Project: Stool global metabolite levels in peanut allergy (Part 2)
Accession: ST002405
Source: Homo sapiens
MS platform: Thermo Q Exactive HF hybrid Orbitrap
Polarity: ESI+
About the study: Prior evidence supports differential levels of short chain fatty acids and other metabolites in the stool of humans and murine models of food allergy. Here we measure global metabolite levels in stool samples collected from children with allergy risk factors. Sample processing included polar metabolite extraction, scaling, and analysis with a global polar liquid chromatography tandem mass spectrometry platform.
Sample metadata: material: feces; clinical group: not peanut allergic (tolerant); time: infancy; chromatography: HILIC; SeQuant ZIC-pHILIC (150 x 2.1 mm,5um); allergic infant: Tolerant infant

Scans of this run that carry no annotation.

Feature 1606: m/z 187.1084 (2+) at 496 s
70.0660; 326
84.0453; 29
113.0003; 521
116.0711; 1000
146.0610; 35
187.1080; 318

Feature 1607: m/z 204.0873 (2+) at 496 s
53.0395; 39
56.0504; 47
60.0453; 210
61.0293; 22
68.0504; 45
69.0343; 59
70.0659; 53
80.0504; 67
81.0342; 78
84.0451; 432
84.0816; 21
85.0290; 38
96.0450; 315
97.0289; 112
98.0605; 183
99.0443; 22
108.0450; 39
109.0290; 49
126.0553; 884
127.0391; 67
138.0551; 1000
141.1106; 41
144.0657; 848
168.0658; 247
186.0763; 341
204.0870; 157

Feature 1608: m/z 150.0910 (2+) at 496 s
56.0504; 791
61.0116; 570
74.0245; 56
74.0609; 61
84.0452; 28
87.0270; 90
102.0556; 227
104.0534; 1000
133.0320; 695

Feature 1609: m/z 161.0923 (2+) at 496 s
52.8122; 21
54.8877; 23
56.0503; 21
58.9307; 23
67.5690; 25
70.6875; 26
77.9359; 32
78.5328; 27
78.5467; 23
78.5622; 24
78.5667; 25
78.6181; 27
78.6236; 30
78.7246; 24
78.7526; 25
78.7947; 26
82.1549; 34
82.1820; 28
85.8646; 25
85.9907; 27
86.3537; 31
90.0556; 1000
96.2131; 28
100.0763; 423
107.8694; 27
112.8987; 25
115.0870; 258
115.0950; 34
120.4217; 23
128.7485; 25
134.5778; 20
161.0921; 762

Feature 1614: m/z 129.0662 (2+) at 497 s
56.0140; 285
56.0505; 52
58.0661; 486
69.0344; 713
73.0405; 175
83.0499; 89
84.0452; 991
84.0816; 936
86.0608; 1000
96.2152; 21
101.0605; 67
101.0718; 26
112.0397; 210
129.0661; 527

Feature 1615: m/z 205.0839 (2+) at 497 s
91.0549; 35
115.0547; 52
117.0577; 29
118.0655; 246
130.0655; 28
132.0811; 55
142.0652; 30
143.0732; 57
144.0808; 55
146.0602; 269
159.0917; 43
170.0603; 24
188.0709; 1000

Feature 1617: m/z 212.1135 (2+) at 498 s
58.0661; 542
59.0500; 136
61.0293; 342
72.0815; 466
73.0292; 147
85.0292; 531
88.0763; 148
90.0920; 353
91.0397; 663
97.0291; 274
123.0114; 316
127.0392; 302
145.0498; 529
163.0604; 1000
168.0685; 151

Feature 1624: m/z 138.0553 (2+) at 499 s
61.0027; 6
63.0183; 51
67.0553; 5
69.0343; 18
82.0656; 10
89.0427; 11
91.0405; 84
92.0502; 40
94.0658; 112
96.0451; 99
97.0293; 5
110.0607; 67
138.0555; 1000

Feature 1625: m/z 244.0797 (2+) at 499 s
58.9297; 5
70.0662; 13
79.3804; 5
83.0610; 7
84.0451; 8
112.0511; 6
132.0182; 5
226.0695; 69
226.1188; 34
227.1023; 30
244.0796; 1000

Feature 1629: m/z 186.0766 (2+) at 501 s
53.0396; 39
56.0505; 20
60.0453; 146
68.0504; 49
69.0342; 74
70.0660; 52
80.0503; 58
81.0343; 82
84.0449; 97
96.0451; 357
97.0290; 137
98.0606; 247
99.0450; 35
108.0449; 50
109.0290; 75
126.0552; 394
127.0393; 54
138.0551; 1000
144.0656; 760
145.0613; 33
168.0655; 214
186.0762; 415

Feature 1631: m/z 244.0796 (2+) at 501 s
70.0660; 10
84.0450; 10
112.0511; 13
116.0709; 11
143.0320; 9
226.0690; 75
226.1188; 29
227.1033; 22
244.0795; 1000

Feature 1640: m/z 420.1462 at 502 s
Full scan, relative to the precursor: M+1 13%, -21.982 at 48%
258.0947; 33
420.1481; 1000
